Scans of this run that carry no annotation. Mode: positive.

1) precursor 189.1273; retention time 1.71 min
63.974	14
69.034	4
79.022	3
91.054	2
105.070	8
119.086	14
131.086	5
133.101	6
143.086	5
144.947	6
145.101	18
147.080	7
147.117	21
156.093	31
159.117	17
161.095	2
161.132	6
171.117	74
172.120	7
174.104	12
189.127	100

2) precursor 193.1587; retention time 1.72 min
55.055	20
67.055	9
69.070	20
81.070	37
83.050	100
83.086	5
93.070	12
95.086	19
105.070	7
107.086	14
109.065	11
109.101	28
111.081	7
119.086	13
121.101	6
123.081	10
123.117	8
133.101	15
135.117	17
137.096	23
175.148	18
193.159	29

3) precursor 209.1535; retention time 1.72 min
57.071	4
71.050	5
81.070	5
93.070	4
95.049	11
99.044	23
107.086	4
109.065	100
110.068	5
111.081	3
121.101	3
123.081	3
133.101	8
135.080	5
149.096	5
151.112	4
153.091	17
173.133	5
185.928	4
191.143	7
203.938	9
209.153	7

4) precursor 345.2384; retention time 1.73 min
55.055	3
69.070	3
96.081	6
101.060	3
114.091	100
115.075	4
115.095	4
132.102	16
137.060	5
195.149	2
214.144	2
227.175	8
228.159	59
229.163	5
245.186	16
327.227	23
328.231	3

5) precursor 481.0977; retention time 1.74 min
69.034	5
153.018	100
153.054	2
154.021	6
175.039	6
191.034	15
193.049	5
195.028	12
197.044	9
205.049	10
207.028	2
207.065	4
209.044	4
215.035	3
219.065	7
223.060	9
233.044	23
235.060	6
245.044	10
247.060	6
251.055	4
263.055	15

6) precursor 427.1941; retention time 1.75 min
61.089	1
95.086	1
105.070	1
114.091	1
163.082	1
297.175	1
427.194	100

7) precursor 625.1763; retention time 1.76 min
301.071	8
313.070	100
314.073	7
325.069	3
339.085	11
343.081	70
344.085	10
353.101	19
363.088	2
367.081	52
368.084	3
379.081	14
381.097	3
391.082	13
392.087	2
397.090	7
409.090	22
427.104	12

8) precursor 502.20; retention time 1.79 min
185.042	3
207.099	20
208.102	6
229.068	3
317.084	100
318.087	24
319.089	4
502.197	3

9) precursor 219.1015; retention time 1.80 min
61.011	11
129.070	12
131.085	27
134.956	26
141.070	15
150.951	24
152.966	13
157.011	20
157.065	14
159.007	16
159.080	27
169.064	11
170.072	5
174.067	47
175.075	20
178.946	6
186.068	10
189.091	100
190.095	10
192.962	38
201.091	42
219.102	39

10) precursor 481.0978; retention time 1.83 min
85.029	3
137.060	10
153.018	100
154.022	5
177.018	4
181.049	9
205.050	4
209.044	4
219.065	3
221.045	4
233.044	5
247.060	5
275.055	4

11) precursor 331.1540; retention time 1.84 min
91.055	13
119.049	20
129.070	10
137.060	86
149.060	20
151.075	100
157.065	17
161.060	14
163.075	30
167.085	9
189.091	26
195.080	30
221.060	12
221.095	16
223.075	11
225.091	12
227.106	57
253.086	24
253.122	27
255.101	34
267.100	10
285.112	19

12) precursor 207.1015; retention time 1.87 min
69.034	7
69.070	6
81.070	5
93.070	5
105.070	6
107.086	6
109.065	5
119.085	10
121.101	6
123.081	8
133.101	6
146.072	5
147.117	10
148.052	5
149.096	16
161.060	100
161.096	31
161.132	11
162.063	6
184.969	19
189.091	30
189.127	11

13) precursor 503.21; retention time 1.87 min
89.060	5
209.115	13
229.068	5
317.084	100
318.088	11
503.209	14

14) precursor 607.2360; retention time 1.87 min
189.052	49
190.059	6
429.152	6
430.157	2
444.176	21
445.183	100
446.187	14
607.236	30

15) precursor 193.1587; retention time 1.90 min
55.055	51
67.055	21
69.070	27
81.070	46
83.050	85
83.086	12
93.070	19
95.086	39
105.070	17
107.086	22
109.065	12
109.101	78
119.086	49
121.101	14
123.081	12
133.101	66
135.117	32
137.096	29
147.117	17
149.132	11
175.148	100
193.159	46

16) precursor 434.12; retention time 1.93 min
271.059	6
283.060	100
284.063	38
295.060	7
296.064	3
309.075	20
310.078	7
313.070	73
314.074	31
315.077	3
323.091	23
324.094	10
333.076	4
337.070	28
338.074	15
349.070	17
350.074	8
351.084	5
361.070	13
362.074	8
379.081	11
380.084	6

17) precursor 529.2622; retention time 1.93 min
317.083	3
319.100	55
320.103	4
413.214	7
529.262	100

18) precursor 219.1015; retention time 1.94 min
129.070	11
131.085	24
134.956	7
141.070	16
150.951	8
157.011	4
157.064	17
158.073	6
159.080	31
161.096	5
169.064	13
170.072	7
174.067	45
175.074	10
186.067	12
189.091	100
190.095	9
191.106	5
192.962	12
201.091	40
202.094	3
219.101	40

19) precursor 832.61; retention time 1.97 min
831.603	100
832.607	96

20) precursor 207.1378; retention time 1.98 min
69.034	9
93.070	7
95.049	7
95.086	31
105.070	11
107.086	17
109.065	7
119.086	19
121.101	12
123.080	40
123.117	9
133.101	8
137.096	9
147.080	6
147.117	17
149.096	100
161.132	19
165.128	12
171.117	13
184.969	20
189.127	39
207.138	63

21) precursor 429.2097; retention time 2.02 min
63.884	2
63.887	9
114.091	1
207.097	1
249.147	1
267.156	5
411.143	1
411.198	18
411.249	1
412.205	1
429.210	100

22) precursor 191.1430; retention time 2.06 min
69.034	12
69.070	5
83.050	11
83.086	2
93.070	3
95.086	2
105.070	3
107.086	18
119.086	3
121.065	3
121.101	9
131.086	9
133.101	9
135.080	12
135.117	2
145.101	5
147.117	7
149.096	4
149.133	5
158.109	5
173.132	17
191.143	100

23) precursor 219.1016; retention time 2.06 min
63.982	11
129.070	14
131.086	25
134.956	6
141.070	17
150.951	6
157.065	18
158.073	8
159.080	27
161.096	3
169.065	16
170.072	7
174.067	47
175.075	14
186.067	11
189.091	100
190.094	8
191.107	6
192.962	8
201.091	40
202.095	4
219.101	46

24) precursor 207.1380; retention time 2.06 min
55.055	9
69.034	20
95.086	7
105.070	7
107.086	17
109.065	7
119.086	7
121.065	39
121.101	7
123.080	18
133.065	25
135.081	9
145.101	5
147.117	7
149.096	21
151.075	7
161.133	8
163.112	100
164.115	7
184.969	17
189.127	14
207.138	31

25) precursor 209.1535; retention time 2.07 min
69.034	9
81.034	11
83.050	9
95.050	39
97.065	10
99.044	10
107.086	16
109.065	31
121.101	23
123.081	12
133.101	13
149.096	13
149.133	10
151.112	13
153.091	30
165.127	100
166.131	8
173.132	10
185.928	10
191.143	24
203.938	23
209.153	28

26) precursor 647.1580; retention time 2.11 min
185.042	9
187.058	6
243.083	2
331.100	100
332.103	6
338.039	32
339.046	10
501.099	6
647.158	18

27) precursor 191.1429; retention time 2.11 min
61.011	5
69.034	16
69.070	7
81.070	7
83.050	11
105.070	9
107.086	26
109.101	7
119.086	7
121.101	21
131.085	20
133.101	52
135.080	15
137.096	6
145.101	10
147.117	9
149.096	7
149.132	13
158.109	9
159.080	7
173.132	29
191.143	100

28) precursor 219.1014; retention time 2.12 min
129.070	12
131.049	2
131.086	27
141.070	16
156.074	5
157.065	17
158.072	6
159.080	30
160.052	2
161.096	3
169.064	14
170.072	6
174.067	44
175.074	11
186.067	10
188.083	2
189.091	100
190.094	9
191.106	5
201.091	39
202.094	4
219.101	41

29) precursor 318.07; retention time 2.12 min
63.912	3
139.039	6
151.039	4
153.018	9
165.018	4
229.049	4
246.052	2
257.044	8
258.047	2
261.076	3
273.039	3
274.047	13
275.050	3
285.039	27
286.042	7
302.042	82
303.045	23
304.047	2
318.069	100

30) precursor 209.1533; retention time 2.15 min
69.034	10
69.070	15
81.070	10
83.050	14
95.049	11
95.086	25
107.086	37
109.065	26
109.101	15
121.101	33
125.096	14
133.101	18
135.080	16
149.096	15
149.132	22
151.112	100
153.091	10
165.127	26
173.132	16
191.143	33
203.938	11
209.153	11

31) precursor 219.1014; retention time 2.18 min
129.070	14
131.085	27
134.956	4
141.070	17
156.073	3
157.064	20
158.073	7
159.080	29
161.096	4
169.064	13
170.072	6
174.067	49
175.075	12
186.067	14
188.082	3
189.091	100
190.094	9
191.107	6
192.962	4
201.091	41
202.095	5
219.101	45

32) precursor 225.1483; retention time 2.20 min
69.070	11
83.050	64
95.086	13
99.081	24
105.070	13
107.086	19
109.065	64
111.044	32
119.086	14
121.101	19
123.080	100
125.096	19
137.096	11
147.116	17
149.096	26
151.111	17
161.132	12
165.007	15
165.127	20
167.107	12
189.128	16
207.138	24

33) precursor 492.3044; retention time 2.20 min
63.983	3
63.987	3
330.074	7
331.080	1
343.081	32
354.073	2
355.082	2
357.099	1
368.089	2
369.097	5
373.092	22
380.251	1
382.069	2
383.113	8
397.091	10
406.071	1
407.075	1
409.092	8
421.089	3
424.078	2
439.100	2
492.304	100

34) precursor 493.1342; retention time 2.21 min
65.054	3
330.073	22
331.079	7
343.081	100
344.084	13
354.073	7
355.080	7
358.067	4
368.088	4
369.097	16
373.091	65
374.095	11
383.112	20
384.115	4
393.097	4
397.092	32
398.094	4
406.068	4
409.092	20
410.097	3
421.092	12
439.102	9

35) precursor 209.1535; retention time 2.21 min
69.034	10
81.034	9
95.049	10
95.086	8
97.065	7
107.086	14
109.065	26
121.101	18
123.081	12
123.117	9
133.101	7
135.080	7
149.096	11
149.132	10
151.112	17
153.091	9
165.127	100
166.131	8
185.927	6
191.143	10
203.938	21
209.153	24

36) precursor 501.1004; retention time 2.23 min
85.029	3
114.091	9
185.042	35
207.099	3
317.085	4
338.039	100
339.046	34
340.050	3
445.375	2
501.100	13

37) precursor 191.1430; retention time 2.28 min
61.011	7
69.034	25
69.070	10
79.055	8
81.070	12
83.050	14
93.070	9
107.049	7
107.086	35
109.101	11
121.101	24
131.085	14
133.101	100
134.105	9
135.080	15
137.096	17
145.101	9
147.117	9
149.132	22
158.109	8
173.132	33
191.143	84

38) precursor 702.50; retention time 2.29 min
64.213	1
702.496	100

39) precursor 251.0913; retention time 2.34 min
55.055	5
69.034	100
70.037	3
71.013	5
71.050	8
79.055	11
83.050	40
85.029	16
87.045	2
95.050	2
105.034	69
106.037	4
111.044	16
123.044	25
129.055	7

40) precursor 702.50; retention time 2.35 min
701.493	100
702.496	83

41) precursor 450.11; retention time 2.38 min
73.029	19
114.091	2
287.055	11
288.057	3
302.041	4
317.065	100
318.069	30
319.071	4

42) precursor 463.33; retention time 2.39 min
114.092	10
286.047	3
301.071	84
302.074	12
463.325	100

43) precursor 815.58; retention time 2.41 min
64.016	4
64.020	1
64.022	1
815.582	100

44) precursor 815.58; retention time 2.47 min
64.018	5
64.021	2
64.024	1
420.750	1
695.316	1
815.580	100

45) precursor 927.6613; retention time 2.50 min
927.660	100

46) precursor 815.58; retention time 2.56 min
449.280	1
815.580	100

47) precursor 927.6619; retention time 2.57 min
927.661	100

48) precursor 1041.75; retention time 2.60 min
1040.746	82
1041.748	100

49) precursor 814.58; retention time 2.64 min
114.091	5
209.163	1
226.927	1
228.160	1
285.792	1
814.576	100

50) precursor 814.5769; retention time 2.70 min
63.899	15
69.070	1
92.951	1
110.846	1
114.090	1
349.260	1
361.336	1
554.399	1
628.819	1
814.576	100

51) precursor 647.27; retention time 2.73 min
96.081	5
114.091	70
115.095	6
175.037	20
204.076	15
209.164	19
219.063	13
226.193	4
228.159	16
269.097	5
322.248	12
341.242	4
393.153	6
401.156	100
402.160	7
435.162	69
436.162	4
449.178	63
450.181	6
465.171	5
573.979	3
647.265	93

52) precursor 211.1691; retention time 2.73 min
69.070	8
71.050	70
79.055	9
81.070	20
93.070	10
95.086	18
99.044	36
105.070	37
107.086	100
109.102	14
113.096	9
119.086	15
121.101	9
123.117	12
125.095	15
133.101	12
135.117	42
137.060	11
147.116	5
153.127	5
175.148	23
193.159	13

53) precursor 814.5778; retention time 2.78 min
85.021	2
114.091	4
257.864	2
345.358	3
435.019	2
654.836	2
709.928	2
717.569	2
722.962	2
738.121	2
809.553	2
814.575	100

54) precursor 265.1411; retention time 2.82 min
57.071	5
65.937	11
69.034	5
69.070	7
95.086	5
105.034	10
109.029	6
114.091	9
162.812	5
265.140	100

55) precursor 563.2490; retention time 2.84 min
88.026	3
99.880	4
114.091	9
121.033	4
145.028	17
177.054	100
178.058	5
249.203	4
288.895	4
342.738	4

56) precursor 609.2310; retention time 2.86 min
114.091	35
120.003	4
123.116	5
177.054	20
228.159	6
286.953	5
379.116	8
382.139	28
383.148	5
394.139	32
397.124	32
411.140	7
412.149	100
413.152	16

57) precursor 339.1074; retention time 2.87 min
69.034	5
81.034	12
81.070	3
85.029	6
109.028	7
114.091	5
145.028	42
177.054	100
178.058	6

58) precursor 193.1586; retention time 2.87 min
55.055	35
67.055	13
69.070	19
81.070	31
83.049	36
93.070	16
95.086	30
105.070	16
107.086	14
109.065	9
109.101	44
119.085	54
123.080	9
133.065	12
133.101	62
135.044	10
135.117	28
137.096	22
147.117	18
149.132	8
175.148	100
193.158	31

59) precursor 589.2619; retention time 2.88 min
114.091	18
215.089	2
228.159	3
269.991	2
377.081	5
379.099	100
380.100	4
393.314	2
470.786	2
589.260	68

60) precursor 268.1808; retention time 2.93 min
74.097	100
75.100	3
175.123	13
195.091	46
196.094	4
268.180	15

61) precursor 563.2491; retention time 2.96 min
114.091	7
145.028	21
177.054	100
363.750	4
428.975	4

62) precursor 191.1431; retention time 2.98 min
61.011	11
71.050	12
81.070	13
95.086	15
105.070	14
105.963	12
107.086	46
109.065	13
109.101	66
121.101	38
123.080	12
131.085	35
133.101	44
135.080	56
135.117	11
145.101	13
147.116	18
149.096	14
149.132	19
150.951	11
173.132	47
191.143	100

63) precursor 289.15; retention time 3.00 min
92.049	3
94.065	11
195.091	100
196.095	22
289.152	23

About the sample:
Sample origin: Euphorbiaceae
Instrument: Q-Exactive Plus
Preparation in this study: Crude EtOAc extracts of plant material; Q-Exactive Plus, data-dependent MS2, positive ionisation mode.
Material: plant crude extract
Setting: New Caledonia
Method: Q-Exactive Plus, ddMS2, positive mode
Extract: ethyl acetate
Study: New Caledonian Euphorbiaceae part1
